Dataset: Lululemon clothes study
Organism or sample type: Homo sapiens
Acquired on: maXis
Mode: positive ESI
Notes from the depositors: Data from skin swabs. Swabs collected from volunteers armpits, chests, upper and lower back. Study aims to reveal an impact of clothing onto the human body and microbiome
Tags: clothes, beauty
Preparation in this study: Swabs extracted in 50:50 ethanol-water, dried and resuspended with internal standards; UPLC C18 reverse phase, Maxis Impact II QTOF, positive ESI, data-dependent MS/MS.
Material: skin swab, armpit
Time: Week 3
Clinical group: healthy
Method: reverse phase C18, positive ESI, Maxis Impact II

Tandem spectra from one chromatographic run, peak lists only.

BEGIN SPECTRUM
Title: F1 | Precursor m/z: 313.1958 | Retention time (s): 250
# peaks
[313.194]=1000; [295.227]=262; [295.130]=295; [294.197]=209; [286.100]=127;
[277.212]=373; [259.203]=123; [249.183]=168; [227.072]=139; [207.141]=123;
[189.110]=229; [173.120]=127; [165.056]=135; [157.090]=148; [153.092]=160;
[148.901]=148; [135.105]=152; [134.088]=143; [130.049]=148; [107.082]=131;
[95.086]=119; [85.028]=123
END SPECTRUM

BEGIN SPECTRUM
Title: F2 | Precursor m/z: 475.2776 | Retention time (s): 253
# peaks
[475.275]=1000; [473.269]=325; [473.229]=192; [439.329]=182; [358.155]=192;
[320.245]=197; [311.092]=217; [301.249]=236; [289.165]=172; [283.236]=197;
[259.149]=192; [215.123]=266; [213.110]=517; [197.153]=428; [184.081]=227;
[181.117]=212; [179.139]=276; [179.049]=744; [173.133]=177; [161.132]=261;
[151.111]=177; [99.075]=177
END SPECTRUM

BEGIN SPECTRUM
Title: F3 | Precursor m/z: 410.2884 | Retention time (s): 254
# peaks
[410.289]=1000; [408.292]=252; [408.230]=275; [376.250]=282; [353.170]=397;
[295.195]=260; [274.220]=290; [273.218]=473; [261.188]=313; [260.137]=275;
[255.213]=328; [251.120]=282; [226.175]=282; [223.135]=313; [215.176]=405;
[213.157]=282; [187.141]=244; [161.132]=252; [161.099]=275; [145.062]=260;
[125.099]=595; [93.072]=443
END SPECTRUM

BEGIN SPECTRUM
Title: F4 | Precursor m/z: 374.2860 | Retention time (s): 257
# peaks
[374.290]=1000; [372.269]=108; [358.227]=58; [355.173]=62; [321.219]=65;
[311.193]=52; [297.198]=78; [235.079]=54; [216.163]=67; [203.069]=62;
[177.162]=71; [174.141]=84; [170.088]=67; [163.069]=52; [151.125]=52;
[111.088]=63; [109.098]=75; [109.066]=60; [107.078]=58; [96.085]=56;
[95.083]=52; [85.029]=104
END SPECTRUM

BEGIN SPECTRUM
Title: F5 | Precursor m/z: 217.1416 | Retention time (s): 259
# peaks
[217.139]=1000; [199.129]=174; [191.113]=220; [189.114]=280; [186.872]=45;
[180.000]=174; [171.140]=212; [171.095]=242; [161.130]=235; [157.061]=121;
[155.068]=242; [153.092]=250; [135.078]=197; [109.062]=250; [107.082]=227;
[98.098]=167; [85.069]=303; [83.088]=235
END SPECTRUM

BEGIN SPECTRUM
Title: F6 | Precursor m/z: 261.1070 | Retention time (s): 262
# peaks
[261.109]=1000; [245.160]=114; [242.095]=119; [227.161]=139; [225.153]=89;
[225.132]=104; [222.100]=168; [209.150]=109; [207.144]=124; [195.167]=119;
[191.176]=114; [173.999]=134; [167.146]=124; [161.089]=104; [137.061]=168
END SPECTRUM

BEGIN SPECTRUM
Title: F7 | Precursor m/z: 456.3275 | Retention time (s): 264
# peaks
[456.334]=1000; [454.309]=235; [445.718]=136; [441.248]=195; [438.270]=136;
[405.271]=186; [353.153]=136; [343.183]=140; [272.082]=145; [249.187]=140;
[217.198]=145; [217.113]=140; [203.035]=140; [195.100]=240; [193.119]=145;
[173.099]=163; [157.066]=172; [125.048]=149; [121.100]=199; [119.087]=136;
[109.068]=140; [97.066]=204
END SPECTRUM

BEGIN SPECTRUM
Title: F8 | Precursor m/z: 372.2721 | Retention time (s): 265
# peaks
[372.275]=1000; [370.298]=89; [354.239]=102; [311.180]=96; [256.216]=167;
[255.246]=108; [255.205]=114; [241.139]=108; [220.045]=86; [212.168]=89;
[207.096]=89; [185.131]=99; [183.104]=102; [176.149]=105; [173.052]=83;
[169.085]=83; [167.107]=219; [157.051]=93; [135.118]=123; [133.104]=89;
[124.083]=96; [109.103]=83
END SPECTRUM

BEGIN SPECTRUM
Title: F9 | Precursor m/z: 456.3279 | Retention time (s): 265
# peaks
[456.329]=573; [454.314]=1000; [441.251]=248; [439.230]=401; [436.242]=210;
[360.167]=198; [331.164]=217; [257.114]=204; [251.203]=223; [245.140]=650;
[243.119]=204; [213.111]=331; [195.100]=198; [193.122]=198; [183.112]=210;
[175.096]=274; [173.110]=248; [149.094]=204; [143.112]=217; [125.101]=248;
[121.098]=204; [109.103]=223
END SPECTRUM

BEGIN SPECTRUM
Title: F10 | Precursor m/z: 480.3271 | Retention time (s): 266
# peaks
[480.331]=1000; [478.295]=97; [477.264]=91; [464.281]=130; [462.278]=79;
[461.289]=77; [422.144]=88; [421.289]=75; [279.153]=79; [219.136]=79;
[201.149]=73; [199.042]=73; [187.111]=73; [161.128]=128; [157.103]=88;
[144.104]=68; [132.058]=84; [123.118]=73; [117.075]=68; [109.103]=75;
[107.084]=73; [99.083]=79
END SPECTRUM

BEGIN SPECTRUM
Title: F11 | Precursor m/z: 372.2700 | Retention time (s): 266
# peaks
[372.273]=1000; [353.190]=102; [350.195]=102; [319.248]=113; [275.198]=109;
[267.196]=143; [237.178]=102; [209.147]=132; [193.119]=120; [187.149]=117;
[183.096]=109; [179.113]=109; [170.162]=109; [169.158]=113; [165.131]=143;
[145.091]=117; [144.102]=113; [137.133]=109; [129.088]=120; [123.089]=113;
[98.986]=105; [95.084]=154
END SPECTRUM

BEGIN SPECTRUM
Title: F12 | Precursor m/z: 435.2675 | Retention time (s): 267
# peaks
[435.272]=1000; [433.254]=387; [415.247]=320; [401.261]=200; [399.235]=293;
[397.224]=220; [357.153]=233; [346.697]=200; [295.188]=220; [251.123]=200;
[246.137]=227; [225.113]=220; [223.092]=200; [213.110]=273; [202.093]=193;
[183.082]=187; [173.138]=200; [165.095]=240; [156.113]=247; [123.115]=193;
[113.061]=213; [107.084]=233
END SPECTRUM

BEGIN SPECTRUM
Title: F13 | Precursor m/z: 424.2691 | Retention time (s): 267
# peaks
[424.264]=930; [422.265]=767; [405.221]=1000; [303.085]=860; [295.195]=697;
[290.102]=1000; [244.126]=837; [238.111]=721; [217.142]=907; [208.071]=790;
[206.156]=1000; [192.116]=884; [184.078]=721; [178.097]=744; [177.083]=884;
[173.143]=814; [171.100]=790; [166.084]=721; [125.052]=744; [117.090]=697;
[109.101]=976; [109.068]=767
END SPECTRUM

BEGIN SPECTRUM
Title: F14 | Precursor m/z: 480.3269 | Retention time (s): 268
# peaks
[480.326]=1000; [478.265]=195; [464.288]=173; [460.264]=168; [443.274]=216;
[433.260]=168; [418.246]=195; [337.196]=222; [276.137]=168; [267.128]=173;
[265.145]=205; [249.112]=265; [231.147]=178; [189.122]=178; [163.113]=260;
[150.096]=184; [143.103]=195; [137.060]=173; [131.080]=162; [123.043]=184;
[121.128]=168; [97.109]=189
END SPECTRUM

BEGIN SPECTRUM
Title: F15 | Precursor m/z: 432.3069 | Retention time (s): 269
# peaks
[432.303]=564; [430.263]=242; [415.300]=516; [414.301]=1000; [413.248]=339;
[373.202]=379; [339.268]=444; [328.149]=363; [321.257]=436; [306.209]=250;
[275.172]=258; [265.198]=250; [229.151]=250; [227.121]=242; [214.139]=242;
[191.146]=298; [173.121]=379; [153.091]=266; [145.050]=242; [123.116]=347;
[107.091]=323; [91.054]=250
END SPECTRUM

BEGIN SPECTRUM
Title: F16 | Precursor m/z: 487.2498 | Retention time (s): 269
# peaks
[485.271]=255; [470.252]=193; [469.245]=531; [452.232]=172; [450.258]=203;
[449.299]=245; [342.144]=188; [299.150]=391; [265.112]=255; [249.121]=193;
[246.148]=281; [245.138]=1000; [227.162]=198; [227.129]=484; [227.105]=172;
[221.081]=182; [189.115]=302; [167.115]=219; [155.073]=182; [151.110]=172;
[125.097]=172; [95.085]=198
END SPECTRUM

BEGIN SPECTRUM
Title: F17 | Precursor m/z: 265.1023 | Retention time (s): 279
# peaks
[265.105]=1000; [263.130]=108; [249.145]=68; [249.098]=48; [247.100]=66;
[231.138]=48; [218.194]=54; [213.134]=51; [201.160]=48; [197.189]=51;
[192.066]=54; [177.139]=54; [170.073]=111; [159.086]=114; [155.088]=74;
[146.107]=57; [119.001]=94; [114.057]=37
END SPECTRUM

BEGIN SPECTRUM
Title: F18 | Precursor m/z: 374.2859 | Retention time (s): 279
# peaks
[374.289]=1000; [372.270]=216; [355.262]=371; [306.250]=155; [239.099]=129;
[214.104]=164; [201.090]=134; [199.154]=138; [186.140]=125; [183.101]=147;
[167.094]=138; [160.092]=147; [149.129]=138; [147.110]=125; [145.050]=142;
[114.089]=155; [109.028]=138; [103.065]=125; [95.086]=159; [93.070]=259;
[85.047]=125; [85.032]=198
END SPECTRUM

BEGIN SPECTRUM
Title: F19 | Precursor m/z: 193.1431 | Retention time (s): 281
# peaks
[174.835]=179; [174.051]=214; [161.988]=197; [142.051]=103; [138.128]=846;
[136.116]=214; [135.115]=179; [135.082]=239; [123.076]=171; [122.103]=291;
[121.104]=188; [107.088]=291; [99.045]=137; [96.081]=521; [93.069]=265;
[86.042]=111; [85.071]=273; [84.080]=615; [83.074]=1000; [82.067]=915
END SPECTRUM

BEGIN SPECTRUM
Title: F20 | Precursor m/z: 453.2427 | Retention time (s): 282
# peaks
[451.266]=1000; [431.143]=264; [429.227]=256; [407.196]=272; [401.270]=272;
[387.173]=280; [375.284]=248; [351.186]=264; [317.159]=256; [314.151]=320;
[275.148]=256; [257.145]=312; [251.173]=240; [243.152]=360; [239.095]=264;
[231.162]=248; [223.128]=320; [211.092]=264; [157.098]=280; [135.042]=272;
[113.059]=240; [99.083]=248
END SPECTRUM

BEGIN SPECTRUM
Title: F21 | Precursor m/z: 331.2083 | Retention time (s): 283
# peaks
[329.243]=200; [329.187]=221; [313.196]=900; [297.208]=200; [275.112]=186;
[257.075]=229; [256.147]=207; [223.062]=193; [221.098]=207; [215.156]=236;
[201.174]=186; [190.113]=279; [189.111]=1000; [171.095]=200; [167.068]=179;
[160.993]=200; [149.063]=243; [143.110]=186; [143.096]=186; [125.092]=507;
[119.083]=229; [113.062]=457
END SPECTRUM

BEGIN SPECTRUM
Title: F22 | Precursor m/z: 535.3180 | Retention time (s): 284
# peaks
[535.319]=1000; [533.300]=521; [512.690]=181; [501.166]=160; [481.253]=176;
[479.262]=170; [472.286]=160; [409.776]=165; [366.262]=197; [333.174]=160;
[329.151]=207; [327.209]=160; [319.184]=223; [317.155]=181; [261.220]=213;
[239.163]=160; [228.259]=186; [227.114]=186; [201.157]=160; [184.072]=340;
[171.113]=165; [131.080]=181
END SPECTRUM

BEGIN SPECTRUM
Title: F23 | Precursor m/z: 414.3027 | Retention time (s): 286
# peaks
[361.253]=493; [352.670]=441; [335.228]=610; [310.156]=558; [294.141]=506;
[292.146]=870; [274.060]=506; [263.056]=454; [245.076]=429; [244.160]=429;
[228.154]=429; [217.036]=441; [215.185]=415; [215.067]=493; [205.191]=480;
[201.162]=402; [179.110]=623; [177.124]=493; [147.117]=1000; [139.039]=467;
[115.035]=441; [109.101]=467
END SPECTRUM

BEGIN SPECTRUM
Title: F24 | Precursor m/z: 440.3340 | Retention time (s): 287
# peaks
[440.336]=1000; [389.274]=150; [387.265]=150; [363.242]=150; [345.126]=164;
[338.125]=154; [305.184]=150; [297.166]=159; [244.110]=145; [226.077]=154;
[224.093]=140; [223.125]=135; [175.148]=135; [175.004]=164; [173.094]=145;
[167.084]=154; [153.056]=135; [143.107]=173; [141.044]=154; [119.088]=140;
[103.055]=150; [99.043]=145
END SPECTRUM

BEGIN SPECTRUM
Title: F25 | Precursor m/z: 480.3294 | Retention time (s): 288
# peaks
[480.332]=1000; [478.306]=454; [478.270]=246; [462.257]=261; [445.305]=269;
[421.257]=377; [394.241]=231; [391.210]=300; [340.157]=246; [309.209]=238;
[265.108]=354; [254.073]=223; [252.065]=223; [233.147]=231; [229.192]=231;
[225.078]=331; [224.111]=238; [220.962]=238; [213.050]=238; [99.045]=238;
[95.055]=246; [85.029]=238
END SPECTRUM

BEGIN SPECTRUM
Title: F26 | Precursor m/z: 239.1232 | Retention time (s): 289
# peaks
[239.126]=1000; [237.144]=34; [228.127]=81; [227.129]=73; [216.948]=60;
[198.158]=47; [183.083]=86; [179.114]=102; [165.085]=44; [164.076]=110;
[163.076]=313; [124.116]=70; [105.033]=55; [89.904]=86
END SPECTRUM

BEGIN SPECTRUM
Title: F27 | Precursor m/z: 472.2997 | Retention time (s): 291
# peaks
[472.305]=1000; [470.316]=86; [470.260]=111; [469.800]=116; [462.231]=108;
[456.257]=91; [455.268]=136; [435.282]=94; [397.269]=166; [379.184]=155;
[353.198]=86; [349.175]=108; [339.269]=125; [324.196]=89; [278.203]=89;
[275.132]=89; [227.140]=86; [215.186]=100; [207.098]=111; [204.114]=86;
[165.090]=100; [135.080]=86
END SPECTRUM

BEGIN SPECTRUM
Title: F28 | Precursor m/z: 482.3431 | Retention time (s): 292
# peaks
[482.348]=1000; [479.369]=48; [469.129]=46; [452.276]=52; [430.207]=59;
[389.252]=48; [337.142]=52; [320.142]=51; [295.186]=49; [267.119]=57;
[239.164]=43; [230.168]=46; [203.106]=59; [197.153]=52; [189.127]=45;
[171.115]=67; [163.136]=45; [147.118]=67; [127.114]=45; [106.075]=71;
[99.082]=51; [83.086]=58
END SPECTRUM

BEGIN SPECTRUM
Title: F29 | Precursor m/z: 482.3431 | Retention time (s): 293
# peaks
[427.312]=811; [427.283]=865; [362.154]=811; [339.196]=838; [303.236]=919;
[282.170]=811; [279.229]=811; [273.124]=838; [269.137]=1000; [245.154]=784;
[233.156]=892; [211.249]=838; [211.214]=811; [205.117]=865; [195.009]=838;
[190.175]=784; [175.108]=784; [167.105]=947; [167.066]=811; [162.057]=811;
[159.036]=974; [149.093]=784
END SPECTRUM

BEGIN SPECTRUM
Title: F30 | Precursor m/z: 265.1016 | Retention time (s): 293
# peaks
[260.080]=256; [249.165]=186; [247.213]=170; [247.129]=132; [245.135]=186;
[243.107]=271; [231.211]=256; [229.075]=201; [223.149]=225; [219.157]=186;
[207.145]=217; [205.123]=209; [194.075]=170; [166.095]=186; [151.054]=659;
[150.056]=628; [125.097]=287; [104.049]=1000; [93.072]=225
END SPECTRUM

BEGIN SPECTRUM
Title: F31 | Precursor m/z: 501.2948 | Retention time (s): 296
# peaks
[501.299]=1000; [499.225]=252; [492.781]=285; [483.309]=285; [481.328]=260;
[411.044]=317; [369.226]=268; [305.212]=317; [271.277]=285; [265.105]=398;
[251.250]=268; [227.124]=415; [215.131]=244; [179.044]=293; [173.134]=268;
[144.011]=244; [135.115]=260; [127.098]=244; [107.087]=252; [97.069]=252;
[95.045]=276; [83.088]=268
END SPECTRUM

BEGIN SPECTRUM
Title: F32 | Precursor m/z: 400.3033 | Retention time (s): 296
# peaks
[400.304]=1000; [398.674]=170; [398.287]=211; [393.218]=257; [383.200]=216;
[383.150]=164; [335.184]=175; [295.189]=193; [267.219]=187; [240.128]=158;
[224.066]=158; [203.063]=158; [197.195]=175; [191.140]=175; [181.083]=158;
[175.109]=374; [173.122]=170; [165.158]=240; [145.050]=187; [140.116]=158;
[119.081]=152; [95.084]=175
END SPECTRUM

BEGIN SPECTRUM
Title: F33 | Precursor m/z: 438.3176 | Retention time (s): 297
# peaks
[438.320]=1000; [436.312]=76; [421.269]=78; [391.238]=93; [384.043]=76;
[380.255]=57; [317.181]=91; [297.201]=66; [243.144]=61; [227.081]=70;
[218.147]=63; [212.104]=72; [204.106]=61; [197.106]=59; [187.990]=61;
[179.142]=61; [169.099]=65; [153.093]=63; [149.063]=70; [144.104]=57;
[125.097]=97; [113.097]=63
END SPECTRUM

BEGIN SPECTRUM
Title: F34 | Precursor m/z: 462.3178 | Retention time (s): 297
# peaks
[462.322]=1000; [429.244]=150; [423.139]=123; [374.125]=112; [349.201]=146;
[319.149]=146; [295.131]=123; [265.111]=119; [251.127]=115; [248.138]=115;
[213.115]=115; [176.062]=138; [173.086]=123; [171.116]=131; [161.135]=115;
[133.067]=108; [126.101]=127; [123.083]=135; [119.086]=196; [115.076]=123;
[97.062]=123; [85.032]=138
END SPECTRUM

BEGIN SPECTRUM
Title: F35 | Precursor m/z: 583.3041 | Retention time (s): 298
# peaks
[583.312]=1000; [581.325]=282; [567.345]=307; [522.292]=227; [437.211]=209;
[424.213]=233; [409.256]=203; [396.216]=233; [387.262]=203; [384.102]=221;
[350.206]=196; [315.180]=209; [311.149]=239; [297.143]=203; [295.162]=270;
[267.175]=227; [266.162]=203; [265.150]=196; [245.079]=196; [161.105]=227;
[99.046]=196; [83.048]=233
END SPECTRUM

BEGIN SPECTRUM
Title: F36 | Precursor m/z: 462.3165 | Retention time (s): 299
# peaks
[462.321]=1000; [429.264]=216; [354.153]=239; [349.164]=209; [345.186]=231;
[320.178]=246; [301.214]=239; [278.147]=306; [277.181]=209; [261.160]=239;
[251.159]=231; [250.150]=239; [243.066]=239; [223.066]=284; [174.104]=224;
[173.119]=291; [171.103]=216; [125.097]=269; [121.098]=224; [115.063]=224;
[93.058]=261; [85.027]=231
END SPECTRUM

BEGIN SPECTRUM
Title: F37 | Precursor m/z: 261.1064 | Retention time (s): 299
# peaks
[234.131]=300; [227.159]=600; [155.110]=800; [145.098]=633; [119.086]=600;
[114.065]=734; [113.064]=900; [99.032]=1000
END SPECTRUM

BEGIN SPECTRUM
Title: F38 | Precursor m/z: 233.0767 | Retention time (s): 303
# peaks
[233.079]=1000; [199.130]=181
END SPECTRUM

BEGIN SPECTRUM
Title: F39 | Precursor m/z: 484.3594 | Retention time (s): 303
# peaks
[484.363]=1000; [482.342]=182; [481.315]=175; [364.176]=125; [360.121]=111;
[340.694]=121; [295.281]=132; [254.124]=143; [245.132]=111; [221.151]=121;
[208.180]=114; [195.097]=111; [174.141]=111; [160.123]=125; [154.117]=125;
[149.134]=143; [149.086]=125; [148.059]=118; [147.067]=168; [130.048]=129;
[119.083]=111; [115.110]=107
END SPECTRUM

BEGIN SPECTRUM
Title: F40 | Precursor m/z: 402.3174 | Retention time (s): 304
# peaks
[402.322]=1000; [400.304]=318; [399.680]=132; [345.240]=146; [344.220]=177;
[325.239]=141; [323.152]=168; [310.119]=127; [245.063]=136; [238.215]=127;
[233.089]=146; [227.122]=155; [209.106]=132; [197.113]=141; [183.109]=164;
[165.092]=173; [153.090]=136; [145.049]=177; [137.105]=164; [111.117]=132;
[109.103]=127; [95.086]=182
END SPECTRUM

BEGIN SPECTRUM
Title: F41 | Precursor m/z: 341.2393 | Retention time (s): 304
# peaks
[341.240]=548; [339.171]=266; [323.222]=226; [277.213]=258; [277.187]=250;
[259.206]=218; [252.153]=371; [245.128]=282; [240.220]=242; [224.170]=258;
[223.092]=218; [196.175]=250; [195.176]=363; [183.096]=242; [179.182]=226;
[173.121]=250; [163.077]=460; [153.055]=306; [139.076]=290; [130.050]=1000;
[129.069]=250; [85.027]=306
END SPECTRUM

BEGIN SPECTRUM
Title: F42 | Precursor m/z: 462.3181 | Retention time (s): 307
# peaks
[462.319]=1000; [443.267]=297; [440.244]=205; [399.195]=173; [307.192]=173;
[289.137]=195; [273.229]=211; [273.175]=378; [267.157]=184; [259.156]=324;
[245.145]=400; [241.193]=168; [241.140]=195; [236.121]=238; [227.129]=416;
[218.144]=168; [173.143]=195; [159.101]=178; [147.116]=249; [129.068]=178;
[111.082]=227; [93.876]=184
END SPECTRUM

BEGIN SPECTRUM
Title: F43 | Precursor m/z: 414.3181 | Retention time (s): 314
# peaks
[414.316]=1000; [412.303]=494; [411.742]=242; [396.315]=176; [395.273]=148;
[394.185]=192; [317.212]=148; [300.250]=154; [281.146]=143; [216.119]=192;
[189.111]=154; [183.147]=137; [178.131]=159; [172.104]=159; [158.088]=187;
[155.145]=231; [148.114]=148; [145.048]=214; [144.099]=176; [99.085]=143;
[99.045]=170; [85.028]=264
END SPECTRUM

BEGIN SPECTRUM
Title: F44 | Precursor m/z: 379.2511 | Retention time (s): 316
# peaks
[379.256]=1000; [377.231]=301; [375.076]=96; [349.183]=120; [340.179]=116;
[323.220]=192; [264.269]=99; [244.169]=96; [223.134]=106; [221.192]=110;
[204.783]=116; [203.120]=127; [187.130]=106; [169.055]=106; [165.092]=113;
[152.040]=134; [151.045]=113; [124.025]=113; [95.100]=116; [95.047]=103;
[90.951]=127; [85.029]=216
END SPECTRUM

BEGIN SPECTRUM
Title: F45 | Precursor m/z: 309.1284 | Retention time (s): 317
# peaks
[309.129]=1000; [293.243]=52; [293.210]=108; [293.143]=40; [291.194]=65;
[290.181]=60; [272.131]=40; [239.934]=35; [237.153]=43; [215.183]=40;
[211.162]=52; [201.222]=45; [195.100]=42; [175.109]=78; [173.125]=43;
[165.056]=38; [149.098]=38; [135.133]=43; [129.057]=45; [125.097]=55;
[119.083]=78; [97.103]=45
END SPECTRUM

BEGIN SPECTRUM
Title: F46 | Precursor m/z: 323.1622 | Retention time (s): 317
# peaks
[323.161]=1000; [321.206]=418; [294.108]=184; [256.035]=173; [252.106]=179;
[243.095]=158; [230.135]=179; [223.152]=209; [203.086]=153; [187.079]=168;
[185.095]=148; [177.090]=296; [176.085]=184; [175.075]=158; [172.089]=214;
[171.103]=179; [147.118]=148; [144.056]=148; [134.072]=148; [133.064]=281;
[123.082]=153; [107.051]=153
END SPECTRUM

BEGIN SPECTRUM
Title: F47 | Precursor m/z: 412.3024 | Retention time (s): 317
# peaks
[412.305]=1000; [402.700]=103; [395.291]=128; [372.209]=87; [365.180]=87;
[327.654]=99; [323.235]=87; [307.296]=99; [287.142]=138; [285.215]=96;
[231.138]=99; [221.154]=87; [205.108]=90; [191.176]=87; [182.092]=103;
[181.091]=96; [165.124]=125; [164.949]=90; [153.083]=93; [121.104]=103;
[93.070]=199; [81.071]=96
END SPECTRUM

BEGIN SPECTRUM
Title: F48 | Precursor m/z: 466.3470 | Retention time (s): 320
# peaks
[466.353]=1000; [464.340]=150; [460.268]=126; [429.298]=112; [420.281]=129;
[415.262]=105; [365.188]=116; [325.236]=136; [314.156]=109; [274.129]=102;
[272.154]=116; [207.172]=153; [196.092]=102; [194.120]=122; [184.073]=204;
[181.121]=109; [177.128]=112; [166.056]=112; [125.103]=112; [123.080]=109;
[99.083]=105; [94.052]=122
END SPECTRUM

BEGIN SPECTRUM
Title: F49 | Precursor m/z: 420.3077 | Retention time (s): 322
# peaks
[420.307]=1000; [385.258]=246; [382.344]=219; [356.191]=281; [353.179]=246;
[347.120]=298; [328.149]=263; [307.192]=228; [307.157]=219; [291.230]=254;
[287.132]=333; [267.151]=219; [267.050]=263; [265.085]=298; [243.054]=219;
[241.140]=228; [207.107]=272; [205.120]=254; [149.057]=254; [147.116]=237;
[99.083]=246; [95.057]=298
END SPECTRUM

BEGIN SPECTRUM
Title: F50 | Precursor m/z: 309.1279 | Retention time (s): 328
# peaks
[309.130]=1000; [307.216]=51; [307.188]=57; [307.144]=57; [293.209]=130;
[291.182]=70; [275.203]=83; [262.164]=51; [262.135]=74; [237.139]=68;
[211.139]=60; [197.130]=57; [188.148]=62; [173.128]=49; [167.916]=70;
[165.128]=60; [143.104]=49; [142.957]=64; [133.106]=74; [129.068]=64;
[123.080]=57; [117.092]=55
END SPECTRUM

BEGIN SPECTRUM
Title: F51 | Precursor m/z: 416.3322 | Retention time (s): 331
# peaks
[416.337]=1000; [409.153]=94; [399.237]=171; [337.215]=88; [304.229]=107;
[273.177]=110; [273.101]=88; [255.211]=110; [227.124]=159; [203.046]=91;
[201.039]=94; [195.100]=91; [189.114]=101; [175.107]=85; [171.098]=94;
[133.063]=110; [125.099]=107; [105.066]=85; [102.077]=91; [95.039]=88;
[86.031]=113; [85.023]=107
END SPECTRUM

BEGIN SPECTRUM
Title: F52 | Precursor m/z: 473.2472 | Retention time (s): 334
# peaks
[473.242]=1000; [427.731]=277; [380.340]=241; [340.693]=348; [319.189]=259;
[301.213]=322; [271.169]=357; [263.217]=268; [260.175]=241; [250.196]=330;
[242.126]=241; [236.151]=241; [223.131]=241; [206.053]=312; [161.092]=241;
[155.085]=268; [136.121]=286; [133.087]=241; [123.082]=286; [122.075]=286;
[100.085]=384; [95.047]=268
END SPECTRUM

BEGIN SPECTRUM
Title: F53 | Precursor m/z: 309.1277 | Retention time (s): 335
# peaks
[309.131]=1000; [307.237]=62; [307.132]=35; [295.219]=44; [293.210]=101;
[292.192]=55; [291.250]=48; [291.216]=38; [291.192]=79; [275.205]=37;
[266.126]=49; [241.101]=44; [236.878]=37; [231.114]=44; [155.021]=73;
[153.103]=51; [137.096]=59; [125.050]=35; [123.043]=57; [107.084]=42;
[99.041]=42; [95.088]=51
END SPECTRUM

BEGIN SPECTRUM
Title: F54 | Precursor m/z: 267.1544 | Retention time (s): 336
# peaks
[267.155]=1000; [265.107]=34; [264.916]=48; [264.709]=40; [251.158]=61;
[249.148]=108; [225.174]=71; [223.170]=42; [219.824]=16; [209.190]=61;
[209.055]=66; [193.191]=66; [169.121]=58; [117.863]=58; [117.092]=61;
[113.089]=71
END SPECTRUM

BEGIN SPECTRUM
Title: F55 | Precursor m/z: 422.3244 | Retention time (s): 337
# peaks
[422.329]=1000; [420.302]=282; [419.297]=195; [320.293]=269; [297.057]=248;
[290.147]=228; [283.117]=201; [280.159]=282; [239.124]=215; [208.051]=215;
[202.026]=235; [177.089]=195; [157.033]=188; [141.084]=275; [139.076]=201;
[135.117]=195; [129.059]=221; [124.081]=221; [124.039]=188; [97.083]=215;
[95.086]=269; [85.031]=248
END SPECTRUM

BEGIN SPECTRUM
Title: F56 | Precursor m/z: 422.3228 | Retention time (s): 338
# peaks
[422.326]=1000; [420.264]=89; [417.162]=95; [389.195]=145; [363.177]=92;
[358.174]=89; [320.293]=253; [287.135]=128; [286.171]=122; [277.111]=89;
[261.156]=109; [253.141]=109; [251.202]=99; [218.091]=92; [192.113]=148;
[191.148]=92; [189.121]=141; [177.173]=92; [162.114]=92; [135.147]=89;
[127.107]=122; [121.084]=102
END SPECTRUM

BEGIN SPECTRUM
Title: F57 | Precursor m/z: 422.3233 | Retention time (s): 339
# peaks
[422.326]=1000; [420.239]=135; [396.181]=130; [386.733]=153; [379.312]=135;
[361.230]=121; [348.178]=135; [337.273]=149; [270.173]=144; [266.129]=126;
[265.094]=144; [258.117]=186; [256.134]=126; [247.150]=135; [243.113]=144;
[233.101]=126; [210.133]=121; [170.151]=140; [155.112]=130; [139.076]=186;
[119.083]=135; [96.087]=130
END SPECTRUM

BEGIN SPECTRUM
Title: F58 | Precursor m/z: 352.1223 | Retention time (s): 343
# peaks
[352.122]=1000; [337.284]=397; [335.221]=365; [329.185]=349; [307.202]=381;
[252.201]=571; [249.149]=444; [230.119]=460; [219.172]=460; [205.154]=349;
[201.138]=349; [195.128]=556; [192.058]=381; [187.101]=365; [167.066]=381;
[165.064]=397; [153.088]=413; [149.093]=349; [147.106]=460; [142.023]=460;
[129.052]=460; [108.088]=333
END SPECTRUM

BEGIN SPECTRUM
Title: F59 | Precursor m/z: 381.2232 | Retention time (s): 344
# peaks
[381.223]=1000; [379.240]=158; [379.174]=61; [364.218]=71; [363.258]=61;
[349.219]=66; [305.205]=77; [291.070]=69; [287.199]=69; [285.181]=79;
[249.186]=64; [249.133]=89; [205.126]=79; [195.092]=71; [193.177]=74;
[193.155]=61; [147.081]=89; [139.116]=79; [131.053]=87; [125.092]=66;
[121.104]=64; [85.064]=89
END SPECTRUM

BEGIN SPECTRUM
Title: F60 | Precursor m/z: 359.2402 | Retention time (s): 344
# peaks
[357.262]=164; [331.200]=107; [314.202]=111; [313.203]=103; [295.175]=130;
[282.109]=122; [249.183]=103; [218.179]=126; [218.143]=191; [217.143]=1000;
[205.108]=145; [189.163]=126; [189.111]=145; [172.183]=134; [171.133]=237;
[163.100]=130; [163.076]=282; [159.104]=107; [153.089]=187; [151.101]=126;
[145.100]=141; [125.095]=443
END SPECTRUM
